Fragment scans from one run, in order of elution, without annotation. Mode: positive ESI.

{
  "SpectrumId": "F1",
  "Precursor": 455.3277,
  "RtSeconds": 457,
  "mass_to_charge": [115.1087,117.0914,173.1545,174.1554,175.1329,255.1586,273.1651,311.2219,312.2228,331.2103,369.1325,369.2616,371.2397,387.2794,388.2792,389.2460,427.2950,429.2780],
  "ab": [49,81,76,54,61,52,60,68,40,42,41,76,48,66,46,40,52,100]
}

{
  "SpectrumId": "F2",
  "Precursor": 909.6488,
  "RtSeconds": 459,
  "mass_to_charge": [173.1533,909.6494],
  "ab": [1,100]
}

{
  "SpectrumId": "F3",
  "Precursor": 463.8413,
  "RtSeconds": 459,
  "mass_to_charge": [115.1085,117.0918,173.1524,197.1158,255.1564,273.1710,311.2152,313.1981,327.2241,331.2103,369.2610,370.2695,371.2420,372.2444,389.2403,429.2809,445.3157,447.2928],
  "ab": [33,31,63,32,29,49,40,27,26,28,100,27,57,30,26,50,43,33]
}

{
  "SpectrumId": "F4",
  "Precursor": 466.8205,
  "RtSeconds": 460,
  "mass_to_charge": [103.0508,117.0900,118.0955,173.1554,174.1604,313.1984,331.2094,369.2161,370.2583,371.2430,388.2763,389.2575,427.3063,430.2816,445.3100,452.4282,465.3066,466.8196],
  "ab": [4,4,5,7,4,9,5,4,4,8,4,8,5,7,5,4,4,100]
}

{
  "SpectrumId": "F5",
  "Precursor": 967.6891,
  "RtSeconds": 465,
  "mass_to_charge": [115.1129,127.0731,173.1290,173.1529,174.1589,177.1110,226.9516,227.1340,231.1359,409.1537,533.7249,749.2714,963.7401,964.7328,965.7435,967.6884],
  "ab": [3,2,1,2,1,1,2,2,2,2,2,2,3,2,2,100]
}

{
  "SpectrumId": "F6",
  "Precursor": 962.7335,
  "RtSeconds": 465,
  "mass_to_charge": [115.0732,115.1122,117.0907,159.1382,173.1540,174.1579,231.1940,233.1762,289.2407,291.1614,330.1378,347.2791,348.2570,389.2920,500.0666,673.6372,945.7076,962.7352],
  "ab": [6,35,16,6,100,23,56,14,19,6,6,8,6,9,8,7,7,71]
}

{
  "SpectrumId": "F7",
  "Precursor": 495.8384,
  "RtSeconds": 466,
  "mass_to_charge": [97.0636,112.0513,153.0007,238.8469,311.2162,312.2129,313.1909,369.2543,370.9594,371.2391,387.2633,429.2800,446.3366,447.3080,448.1139,488.3209,495.8416],
  "ab": [5,6,6,5,4,6,5,5,6,5,7,5,6,5,5,6,100]
}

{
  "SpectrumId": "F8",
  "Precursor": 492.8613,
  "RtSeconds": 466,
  "mass_to_charge": [115.1131,117.0922,173.1545,255.1633,311.2158,331.2059,369.2598,371.2286,387.2712,389.2519,427.3023,428.3108,429.2863,445.3157,447.2951,485.3463],
  "ab": [53,100,96,35,39,35,75,33,57,56,48,33,42,39,47,49]
}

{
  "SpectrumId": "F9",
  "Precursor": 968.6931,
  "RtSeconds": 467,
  "mass_to_charge": [173.1543,964.7415,968.6929],
  "ab": [1,1,100]
}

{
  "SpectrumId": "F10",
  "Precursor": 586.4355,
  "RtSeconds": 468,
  "mass_to_charge": [81.0746,165.0747,184.8894,195.0953,195.9645,295.1129,305.2496,331.1625,384.2240,399.7858,422.8943,488.3304,495.8313,496.8518,501.3497,506.3607,561.3671,583.3896],
  "ab": [83,83,51,90,95,76,78,80,85,95,85,80,88,80,85,78,66,100]
}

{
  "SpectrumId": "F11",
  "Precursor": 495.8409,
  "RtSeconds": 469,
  "mass_to_charge": [117.0931,173.1555,255.1586,273.1654,311.2194,331.2079,369.2592,370.2655,371.2391,389.2507,427.3080,429.2808,430.2823,445.2795,445.3134,447.2940,485.3423,495.8407],
  "ab": [1,3,1,1,1,1,2,1,3,2,1,1,1,1,1,2,1,100]
}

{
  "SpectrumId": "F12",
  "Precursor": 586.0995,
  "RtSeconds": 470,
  "mass_to_charge": [87.0385,141.0884,184.8883,233.1658,279.1534,313.2025,369.2469,379.2401,388.2672,389.2511,429.2837,443.2078,447.2881,457.0360,466.3126,553.3446,563.3345,583.4074],
  "ab": [87,78,100,87,95,80,75,80,78,78,98,83,83,85,85,87,95,83]
}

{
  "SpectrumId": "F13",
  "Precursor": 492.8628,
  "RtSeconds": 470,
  "mass_to_charge": [115.1120,117.0909,173.1526,311.2178,313.1965,329.2301,331.2085,369.2575,371.2378,372.2452,387.2721,389.2521,427.3029,429.2823,445.3106,447.2901,485.3428,487.3226],
  "ab": [38,47,100,47,34,21,38,49,47,21,39,43,28,47,19,38,19,22]
}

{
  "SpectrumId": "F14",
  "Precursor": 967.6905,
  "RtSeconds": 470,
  "mass_to_charge": [115.1124,173.1526,963.7333,964.7375,967.6906],
  "ab": [1,2,1,1,100]
}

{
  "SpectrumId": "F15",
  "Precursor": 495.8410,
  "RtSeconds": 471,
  "mass_to_charge": [117.0927,173.1545,255.1561,273.1646,311.2204,327.2081,329.2267,369.2610,371.2387,387.2729,388.2436,389.2487,427.3017,428.3026,429.2857,447.2958,487.3184,495.8409],
  "ab": [2,4,2,2,4,2,2,4,2,3,2,2,3,2,5,2,2,100]
}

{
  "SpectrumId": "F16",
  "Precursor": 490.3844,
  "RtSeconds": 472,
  "mass_to_charge": [87.0422,115.0809,115.1192,117.0905,139.0797,173.1533,311.2196,313.1998,327.2243,331.2023,369.2667,371.2421,387.2708,389.2458,427.3040,429.2766,445.3122,485.3412],
  "ab": [22,30,21,38,25,100,38,22,23,24,50,87,23,30,45,33,27,34]
}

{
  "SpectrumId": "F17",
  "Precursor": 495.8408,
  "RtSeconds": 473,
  "mass_to_charge": [87.9774,97.0636,155.0719,158.9672,173.1537,176.0313,289.9021,311.2178,330.2334,370.2698,371.2465,387.2736,445.3136,447.2990,465.3153,491.1505,492.8296,495.8401],
  "ab": [6,5,6,6,8,5,5,6,4,4,5,8,5,10,8,6,8,100]
}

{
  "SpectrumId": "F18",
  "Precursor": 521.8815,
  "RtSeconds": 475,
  "mass_to_charge": [115.1116,117.0911,153.1288,173.1567,213.9704,247.0661,291.8516,371.2401,387.2727,389.2799,427.3218,429.2899,445.3215,446.2651,446.3124,485.3427,487.3326,518.9543],
  "ab": [60,100,61,74,63,77,65,84,58,44,61,60,46,54,60,74,67,58]
}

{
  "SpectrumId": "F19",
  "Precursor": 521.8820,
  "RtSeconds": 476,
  "mass_to_charge": [115.1114,173.1538,200.9525,203.1151,231.1939,282.2830,311.2224,371.2306,389.2524,427.2993,428.3483,429.2821,445.3137,485.3445,487.3228,503.3708,505.3383],
  "ab": [55,100,29,37,41,29,47,33,48,53,29,57,58,38,29,29,57]
}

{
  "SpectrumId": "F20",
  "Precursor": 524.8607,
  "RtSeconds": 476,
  "mass_to_charge": [115.1129,116.1137,173.1534,273.1686,369.2640,371.2413,372.2376,387.2778,388.2849,389.2558,427.3029,445.3220,486.3410,487.3203,503.3474,524.8617],
  "ab": [3,2,3,2,3,2,2,4,2,2,2,2,2,2,3,100]
}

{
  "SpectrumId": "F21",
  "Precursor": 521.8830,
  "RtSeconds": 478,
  "mass_to_charge": [115.1131,117.0916,173.1519,231.1925,233.1788,255.1568,311.2187,313.2003,369.2612,371.2368,389.2492,427.3020,429.2815,445.3114,447.2872,487.3206,503.3578,505.3340],
  "ab": [26,75,100,38,24,29,46,27,47,45,36,24,83,27,33,28,25,33]
}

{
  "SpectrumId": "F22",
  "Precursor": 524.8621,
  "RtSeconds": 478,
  "mass_to_charge": [115.1140,173.1537,231.1921,311.2175,369.2582,371.2387,372.2438,387.2683,389.2520,429.2828,430.2829,447.2971,505.3355,524.8622],
  "ab": [1,3,1,1,1,1,1,1,1,2,1,1,1,100]
}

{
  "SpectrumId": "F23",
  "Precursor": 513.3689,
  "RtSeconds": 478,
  "mass_to_charge": [99.0817,117.0907,173.1547,231.1964,233.1758,311.2163,313.1962,329.2268,369.2609,370.2639,371.2397,372.2459,387.2690,427.3022,429.2796,445.3103,487.3261,503.3534],
  "ab": [22,74,100,24,22,35,22,24,32,25,52,32,35,34,70,26,32,26]
}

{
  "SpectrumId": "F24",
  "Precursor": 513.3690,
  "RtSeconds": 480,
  "mass_to_charge": [115.1110,117.0909,173.1531,215.1264,231.1956,233.1743,255.1548,311.2184,369.2606,370.2643,371.2387,387.2703,427.3005,429.2827,445.3145,485.3417,487.3249,503.3514],
  "ab": [38,80,100,12,16,18,16,42,57,12,57,35,44,52,39,40,37,24]
}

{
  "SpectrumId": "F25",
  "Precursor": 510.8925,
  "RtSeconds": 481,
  "mass_to_charge": [115.0754,115.1127,117.0912,118.0969,173.1535,175.1344,231.1951,233.1730,311.2191,369.2590,371.2395,387.2698,427.2997,429.2787,445.3138,485.3403,487.3230,503.3545],
  "ab": [21,48,100,19,94,26,27,18,66,48,32,33,35,27,30,23,20,19]
}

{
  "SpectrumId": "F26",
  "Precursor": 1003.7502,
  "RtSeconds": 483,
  "mass_to_charge": [87.0478,101.0933,115.0775,115.1110,116.1138,117.0907,119.0937,123.0424,157.1194,173.1536,174.1549,190.0168,191.1287,220.0016,231.1934,233.1814,249.2120,337.1109],
  "ab": [7,7,7,43,8,32,7,8,13,100,10,8,7,7,11,8,12,7]
}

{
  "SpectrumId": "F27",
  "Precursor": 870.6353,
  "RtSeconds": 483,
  "mass_to_charge": [115.1118,117.0902,159.1383,173.1533,174.1592,175.1288,231.1962,232.2001,233.1762,255.1598,272.1902,291.2161,371.2390,427.3061,429.2803,545.3635,561.3777,617.4141],
  "ab": [50,41,23,100,35,26,36,28,89,30,28,23,39,30,46,21,20,21]
}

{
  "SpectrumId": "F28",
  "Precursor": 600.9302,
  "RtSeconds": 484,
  "mass_to_charge": [98.9881,115.0785,116.0795,117.0926,132.0961,152.0786,157.1204,175.1343,195.9671,215.1678,233.1738,313.1957,346.7913,356.9603,399.8819,423.1857,429.2870,487.3295],
  "ab": [32,50,26,31,27,32,100,28,22,26,26,26,23,27,26,26,34,28]
}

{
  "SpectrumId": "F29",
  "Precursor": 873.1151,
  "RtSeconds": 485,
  "mass_to_charge": [115.1126,117.0909,173.1540,185.1322,231.1970,289.2291,293.2177,344.8295,369.2702,369.9708,371.2383,420.7231,427.3005,503.3641,755.1216,795.5398,870.6862,873.1156],
  "ab": [13,13,36,5,11,8,5,6,6,6,11,6,5,6,5,6,5,100]
}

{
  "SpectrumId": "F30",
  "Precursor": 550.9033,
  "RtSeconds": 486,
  "mass_to_charge": [115.1110,117.0940,123.0402,128.9523,157.1197,173.1549,175.1317,193.0762,233.1744,311.2205,331.2136,333.2027,369.2530,371.2274,428.2931,429.2903,445.3079,446.3063],
  "ab": [46,52,32,30,30,100,29,34,35,43,47,34,50,31,28,50,28,36]
}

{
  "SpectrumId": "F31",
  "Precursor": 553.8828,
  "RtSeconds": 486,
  "mass_to_charge": [115.1173,117.0927,189.1532,200.9640,231.1907,311.2155,313.1965,369.2603,372.2438,429.2834,430.2814,485.3380,503.3601,505.3355,551.4634,552.2598,553.8831],
  "ab": [3,4,2,2,2,2,2,4,3,3,2,4,3,3,2,2,100]
}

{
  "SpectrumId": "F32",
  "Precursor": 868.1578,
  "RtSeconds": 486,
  "mass_to_charge": [115.1128,116.1160,117.0922,173.1536,174.1561,175.1327,175.1618,214.1498,231.1961,232.2029,272.1980,289.2351,369.2592,371.2301,393.1248,429.2817,485.3355,603.4094],
  "ab": [57,10,23,100,13,12,10,11,55,11,11,13,20,10,10,17,11,16]
}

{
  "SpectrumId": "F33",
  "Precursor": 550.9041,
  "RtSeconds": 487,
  "mass_to_charge": [115.1123,117.0913,173.1539,175.1323,231.1965,233.1755,313.1964,369.2603,371.2403,427.3023,429.2827,445.3112,447.2932,485.3452,487.3191,505.3349,506.3399,543.3879],
  "ab": [46,32,100,15,27,26,22,23,49,16,30,19,15,19,25,21,20,18]
}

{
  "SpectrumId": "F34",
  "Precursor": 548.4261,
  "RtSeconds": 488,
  "mass_to_charge": [115.1111,117.0918,173.1536,175.1340,233.1726,311.2184,313.1973,369.2615,371.2408,387.2716,427.3038,429.2802,447.2902,485.3477,487.3223,503.3574,505.3342,543.3842],
  "ab": [51,47,100,33,23,25,17,30,43,20,26,22,27,25,22,17,20,17]
}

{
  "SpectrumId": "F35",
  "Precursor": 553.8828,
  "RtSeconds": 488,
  "mass_to_charge": [115.1109,117.0911,173.1540,311.2203,369.2597,371.2407,427.3019,429.2785,447.2939,505.3327,553.8831],
  "ab": [1,1,2,1,1,1,1,1,1,1,100]
}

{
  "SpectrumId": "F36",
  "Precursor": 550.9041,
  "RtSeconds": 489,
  "mass_to_charge": [115.1119,117.0919,173.1539,175.1330,231.1947,233.1732,311.2195,313.1983,369.2599,371.2395,387.2729,427.3015,429.2806,445.3116,447.2929,487.3237,505.3342,543.3846],
  "ab": [51,55,100,19,28,32,19,16,34,25,20,27,35,23,19,20,26,22]
}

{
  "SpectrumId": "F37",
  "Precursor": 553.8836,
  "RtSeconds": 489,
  "mass_to_charge": [173.1526,371.2406,553.8834],
  "ab": [1,1,100]
}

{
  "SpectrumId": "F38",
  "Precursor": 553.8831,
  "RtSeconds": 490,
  "mass_to_charge": [173.1531,371.2389,553.8829],
  "ab": [1,1,100]
}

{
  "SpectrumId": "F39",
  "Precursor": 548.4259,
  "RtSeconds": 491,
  "mass_to_charge": [115.1118,117.0918,173.1534,175.1320,231.1953,233.1738,311.2186,369.2596,371.2396,387.2696,389.2515,427.3024,429.2814,445.3120,447.2925,485.3440,487.3230,505.3351],
  "ab": [45,44,100,14,18,26,19,25,32,14,14,19,23,19,15,14,16,14]
}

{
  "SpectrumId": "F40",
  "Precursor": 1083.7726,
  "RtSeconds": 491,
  "mass_to_charge": [115.1119,117.0908,173.1532,174.1563,231.1946,1079.8187,1080.8243,1081.8270,1083.7734],
  "ab": [1,1,3,1,1,2,2,1,100]
}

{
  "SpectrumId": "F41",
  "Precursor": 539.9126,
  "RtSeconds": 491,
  "mass_to_charge": [115.0753,115.1114,117.0910,173.1531,174.1562,175.1322,231.1958,233.1741,311.2179,369.2610,371.2398,387.2697,427.3018,429.2820,445.3134,485.3445,487.3218,503.3531],
  "ab": [14,50,100,80,15,25,24,14,35,42,39,22,18,31,31,14,16,19]
}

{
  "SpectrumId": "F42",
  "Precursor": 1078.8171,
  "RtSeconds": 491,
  "mass_to_charge": [101.0957,115.0752,115.1122,116.1150,117.0910,159.1382,173.1539,174.1564,175.1331,231.1945,232.1973,233.1752,289.2362,291.2176,347.2796,349.2591,1061.7903,1078.8163],
  "ab": [3,4,42,4,18,4,100,12,8,31,4,8,8,4,4,2,2,56]
}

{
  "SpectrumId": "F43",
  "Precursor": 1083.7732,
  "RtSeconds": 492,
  "mass_to_charge": [115.1112,117.0917,173.1538,174.1577,231.1960,1079.8175,1080.8177,1081.8265,1083.7726],
  "ab": [2,1,4,1,1,2,1,1,100]
}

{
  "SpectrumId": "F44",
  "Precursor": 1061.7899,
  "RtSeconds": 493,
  "mass_to_charge": [87.9773,101.0960,115.1116,117.0906,125.1341,173.1311,173.1531,173.1866,174.1287,174.1564,231.1610,231.1927,233.1743,261.0823,277.1404,291.2176,399.2244,400.9970],
  "ab": [8,17,71,29,8,20,100,8,8,13,8,41,10,10,9,13,9,10]
}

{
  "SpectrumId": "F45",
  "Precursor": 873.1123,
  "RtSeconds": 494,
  "mass_to_charge": [99.0811,115.0979,115.1114,173.1531,185.1340,231.1938,243.1750,307.2476,369.2610,371.2402,429.2830,543.3828,545.3763,619.4280,660.4773,795.5482,854.5908,873.1120],
  "ab": [4,5,10,31,6,14,5,4,5,5,5,5,4,4,5,5,4,100]
}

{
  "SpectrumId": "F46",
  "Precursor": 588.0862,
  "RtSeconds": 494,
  "mass_to_charge": [98.1083,115.1120,117.0916,231.1927,273.1833,371.2365,409.7946,427.3023,448.2700,543.5602,553.3323,553.3824,553.8839,554.3821,554.8588],
  "ab": [38,40,59,46,38,47,41,51,37,40,43,81,100,44,35]
}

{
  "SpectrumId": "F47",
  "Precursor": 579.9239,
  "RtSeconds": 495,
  "mass_to_charge": [115.0754,115.1117,117.0908,173.1517,175.1359,231.1991,263.9593,311.2125,370.2542,371.2387,372.2411,427.3029,429.2802,445.3089,505.3383,544.3948,561.3984,563.3854],
  "ab": [38,100,89,64,52,70,39,69,41,56,35,75,38,57,35,54,39,55]
}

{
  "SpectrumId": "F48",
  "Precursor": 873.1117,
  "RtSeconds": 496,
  "mass_to_charge": [115.1134,116.1172,117.0913,173.1542,174.1563,231.1949,311.2202,369.2652,371.2334,429.2817,487.3257,503.3513,659.4724,833.5975,851.5968,870.6322,871.4876,873.1123],
  "ab": [9,4,4,25,7,9,5,4,5,5,4,4,3,3,3,3,4,100]
}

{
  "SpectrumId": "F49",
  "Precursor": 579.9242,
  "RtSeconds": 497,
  "mass_to_charge": [115.1116,117.0907,173.1537,174.1564,231.1952,232.1979,233.1720,311.2153,369.2581,371.2381,387.2691,427.2978,429.2819,485.3444,487.3229,505.3360,545.3659,563.3721],
  "ab": [45,41,100,18,25,15,17,28,16,18,22,17,27,18,16,18,18,14]
}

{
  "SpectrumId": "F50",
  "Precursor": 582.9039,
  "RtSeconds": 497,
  "mass_to_charge": [115.1113,117.0922,173.1538,174.1569,311.2227,313.2028,369.2616,371.2376,372.2440,429.2845,445.3131,447.2894,485.3448,488.3249,563.3813,582.9034],
  "ab": [2,2,4,1,1,1,1,3,1,2,1,1,1,1,1,100]
}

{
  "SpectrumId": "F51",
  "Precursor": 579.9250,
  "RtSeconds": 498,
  "mass_to_charge": [115.1115,117.0906,173.1535,175.1331,231.1956,255.1570,311.2183,313.1971,369.2600,371.2399,387.2720,389.2495,427.3037,429.2811,445.3122,487.3220,505.3335,563.3760],
  "ab": [43,49,100,17,23,13,26,14,26,39,19,15,13,25,14,25,14,16]
}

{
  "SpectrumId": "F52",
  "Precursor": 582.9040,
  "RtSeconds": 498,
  "mass_to_charge": [115.1113,173.1535,582.9044],
  "ab": [1,1,100]
}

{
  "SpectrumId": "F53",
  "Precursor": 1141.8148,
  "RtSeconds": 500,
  "mass_to_charge": [115.1118,117.0920,173.1534,174.1570,231.1952,232.1982,1137.8600,1138.8654,1139.8677,1141.8154],
  "ab": [2,1,4,1,1,1,3,2,1,100]
}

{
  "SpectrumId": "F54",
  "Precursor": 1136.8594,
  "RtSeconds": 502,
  "mass_to_charge": [101.0953,115.0759,115.1118,116.1151,117.0915,157.1211,159.1374,173.1536,174.1561,175.1325,231.1956,232.1971,233.1731,289.2357,291.2142,347.2783,405.3197,1136.8560],
  "ab": [3,3,36,4,17,4,3,100,13,12,24,3,11,13,4,5,3,62]
}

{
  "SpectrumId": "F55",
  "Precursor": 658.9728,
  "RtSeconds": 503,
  "mass_to_charge": [79.0541,131.0321,157.1206,172.0122,173.1591,184.8885,231.1937,233.1884,244.8552,295.1874,314.2010,353.2339,371.2437,429.2797,449.3082,582.9114,585.4121,607.3793],
  "ab": [64,70,92,64,66,70,98,66,68,83,66,100,72,89,66,87,70,91]
}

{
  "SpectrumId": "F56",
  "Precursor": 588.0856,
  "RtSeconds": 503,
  "mass_to_charge": [101.0954,117.0895,135.0980,173.1540,311.2197,370.2632,387.2754,429.2779,466.8120,487.3527,506.3346,543.3935,553.3779,579.8503,583.4000,584.9016,584.9216,585.4165],
  "ab": [59,96,59,85,60,54,62,100,56,60,60,54,57,57,72,59,88,88]
}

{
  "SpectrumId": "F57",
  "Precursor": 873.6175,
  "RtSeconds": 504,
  "mass_to_charge": [115.1107,117.0916,173.1540,231.1948,232.1997,249.2015,255.1543,289.2374,311.2198,369.2596,371.2431,372.2413,387.2758,429.2858,445.3130,601.4271,870.6433,873.6136],
  "ab": [12,9,46,12,9,7,10,9,8,9,10,13,8,7,6,11,7,100]
}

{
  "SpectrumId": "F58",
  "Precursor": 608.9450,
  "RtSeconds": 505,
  "mass_to_charge": [115.1133,117.0924,173.1554,174.1580,184.8869,231.1946,233.1677,255.1543,283.2626,313.1944,371.2367,389.2515,429.2789,447.2860,485.3428,487.3264,563.3890,589.4150],
  "ab": [39,44,100,28,24,28,26,27,31,23,38,23,24,22,23,31,27,22]
}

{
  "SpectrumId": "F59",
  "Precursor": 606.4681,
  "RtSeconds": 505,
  "mass_to_charge": [115.1132,117.0904,173.1533,174.1545,175.1323,231.1982,311.2189,331.2049,371.2404,372.2433,389.2570,429.2804,446.3224,447.2867,543.3843,545.3496,601.4292,604.4136],
  "ab": [97,68,100,36,43,68,34,32,60,32,31,64,29,25,35,25,31,30]
}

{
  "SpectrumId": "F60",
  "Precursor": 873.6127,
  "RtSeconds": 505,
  "mass_to_charge": [115.1095,116.1160,117.0896,173.1534,231.1947,249.2063,289.2383,311.2210,313.1984,347.2769,369.2589,429.2809,445.3063,505.3339,795.5966,870.1226,871.1302,873.6124],
  "ab": [10,7,10,33,12,6,6,10,6,6,8,13,6,8,5,6,7,100]
}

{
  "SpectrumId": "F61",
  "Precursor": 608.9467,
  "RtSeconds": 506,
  "mass_to_charge": [115.1136,117.0920,173.1535,174.1559,231.1947,233.1746,311.2198,313.1991,369.2626,371.2385,387.2715,427.3006,429.2850,445.3058,447.2950,485.3446,487.3212,543.3908],
  "ab": [48,46,100,19,46,25,24,22,40,51,15,17,24,16,16,24,19,19]
}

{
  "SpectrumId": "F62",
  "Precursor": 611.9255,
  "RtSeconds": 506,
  "mass_to_charge": [115.1119,117.0915,173.1535,174.1568,185.1357,231.1952,255.1564,369.2613,371.2424,387.2744,389.2523,429.2838,445.3159,485.3485,487.3283,503.3501,601.4322,611.9255],
  "ab": [2,1,3,1,1,1,1,2,1,1,1,2,1,1,1,1,1,100]
}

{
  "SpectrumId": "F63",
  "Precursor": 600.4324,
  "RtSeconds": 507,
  "mass_to_charge": [115.1133,117.0916,173.1536,174.1559,175.1337,231.1962,233.1729,255.1570,311.2199,313.1984,369.2619,371.2384,387.2712,427.2991,429.2817,503.3587,543.3869,561.3999],
  "ab": [34,57,100,16,16,24,35,21,31,14,40,40,16,19,40,13,30,16]
}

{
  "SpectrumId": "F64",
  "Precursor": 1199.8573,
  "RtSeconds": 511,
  "mass_to_charge": [115.1120,117.0915,173.1539,174.1568,231.1957,289.2361,1194.9009,1195.9028,1196.9045,1197.9114,1199.8578],
  "ab": [1,1,5,2,1,1,1,3,3,1,100]
}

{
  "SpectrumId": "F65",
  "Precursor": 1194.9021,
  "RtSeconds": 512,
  "mass_to_charge": [101.0959,115.0753,115.1121,116.1151,117.0910,157.1231,159.1380,173.1538,174.1567,175.1322,231.1949,232.1983,233.1742,249.2042,289.2351,347.2770,349.2596,1194.9009],
  "ab": [3,3,31,4,17,4,5,100,10,8,32,3,8,3,8,3,3,45]
}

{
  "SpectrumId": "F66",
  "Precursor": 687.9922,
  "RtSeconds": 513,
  "mass_to_charge": [115.1181,157.1203,184.8884,215.1682,239.2412,249.0800,335.2780,353.2501,354.2301,371.2401,429.2842,527.3370,603.4022,611.4174,611.9267,612.4236,685.4329,686.4286],
  "ab": [38,38,28,41,28,29,30,29,30,46,28,46,38,61,50,29,100,51]
}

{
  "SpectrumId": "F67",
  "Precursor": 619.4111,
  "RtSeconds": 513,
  "mass_to_charge": [271.1334,274.9307,289.9459,328.9487,331.9545,333.0173,351.9677,393.9659,455.9941,457.9796,475.9979,477.9839,494.0007,540.0067,558.0161,582.8998,616.5896,619.4077],
  "ab": [20,22,33,21,26,20,20,32,44,24,33,41,21,100,47,20,32,63]
}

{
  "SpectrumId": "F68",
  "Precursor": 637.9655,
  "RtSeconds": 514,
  "mass_to_charge": [115.1114,117.0908,173.1544,174.1588,175.1317,231.1967,255.2081,295.8972,312.2255,313.2007,369.2571,371.2378,389.2405,429.2794,487.3192,611.4223,611.9203,619.4555],
  "ab": [50,62,100,27,29,46,23,26,25,23,48,38,22,32,22,32,27,24]
}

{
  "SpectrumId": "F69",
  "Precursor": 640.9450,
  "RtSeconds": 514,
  "mass_to_charge": [115.1118,117.0922,173.1519,231.1958,253.9343,255.2265,311.2181,387.2710,389.2474,429.2807,445.3215,485.3484,503.3572,563.3891,575.0459,601.4254,611.4227,640.9445],
  "ab": [4,3,5,5,3,3,3,4,3,3,5,3,4,3,3,4,3,100]
}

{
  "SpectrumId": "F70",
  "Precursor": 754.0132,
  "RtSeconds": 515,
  "mass_to_charge": [87.0445,115.0749,170.0261,175.1316,184.0715,203.1266,217.1105,221.0307,233.1355,233.1732,319.2175,353.1920,417.2400,519.7623,611.4343,641.3623,733.9913,751.5901],
  "ab": [100,49,28,28,29,34,27,27,42,44,27,25,33,31,48,25,36,27]
}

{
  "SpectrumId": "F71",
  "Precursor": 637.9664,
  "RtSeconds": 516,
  "mass_to_charge": [115.1121,117.0909,173.1534,174.1581,175.1318,231.1955,232.1956,233.1744,255.1561,311.2202,369.2603,371.2380,387.2685,427.3033,429.2817,485.3440,487.3248,563.3766],
  "ab": [40,37,100,13,12,32,12,21,10,18,24,18,14,16,23,10,12,10]
}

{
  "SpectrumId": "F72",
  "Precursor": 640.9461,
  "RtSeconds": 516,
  "mass_to_charge": [115.1125,117.0913,173.1533,231.1962,369.2615,371.2394,387.2711,427.2960,429.2833,640.9460],
  "ab": [1,1,3,2,1,1,1,1,1,100]
}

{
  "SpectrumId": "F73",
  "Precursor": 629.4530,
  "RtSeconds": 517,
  "mass_to_charge": [115.0770,115.1119,117.0916,173.1533,175.1319,231.1953,233.1738,311.2152,369.2606,371.2398,387.2712,427.3036,429.2820,445.3128,487.3227,543.3837,561.4001,601.4309],
  "ab": [14,50,52,100,13,30,16,15,22,32,14,14,26,23,13,15,12,12]
}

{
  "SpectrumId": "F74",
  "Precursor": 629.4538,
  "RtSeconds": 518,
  "mass_to_charge": [115.1117,117.0919,173.1535,174.1560,175.1330,231.1948,233.1753,311.2178,369.2597,370.2643,371.2404,387.2717,427.3018,429.2813,445.3115,487.3250,503.3530,543.3854],
  "ab": [35,43,100,14,18,30,19,19,24,11,30,17,13,30,12,16,12,14]
}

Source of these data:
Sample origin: Homo sapiens
MS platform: maXis
Study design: Skin swab metabolomics from transplant recipients on immunosuppressant therapy. Swabs were taken from face, hand and axilla at two visits (clinic ). The design supports comparing body sites within the same subjects.
Preparation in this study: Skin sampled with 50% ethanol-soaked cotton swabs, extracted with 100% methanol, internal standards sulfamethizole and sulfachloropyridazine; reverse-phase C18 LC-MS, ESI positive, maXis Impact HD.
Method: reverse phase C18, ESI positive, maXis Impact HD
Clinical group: transplant recipients, chronic illness
Time: lab visit
Material: axilla skin swab
Extract: methanol 100%
Treatment: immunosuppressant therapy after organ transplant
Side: Right
Data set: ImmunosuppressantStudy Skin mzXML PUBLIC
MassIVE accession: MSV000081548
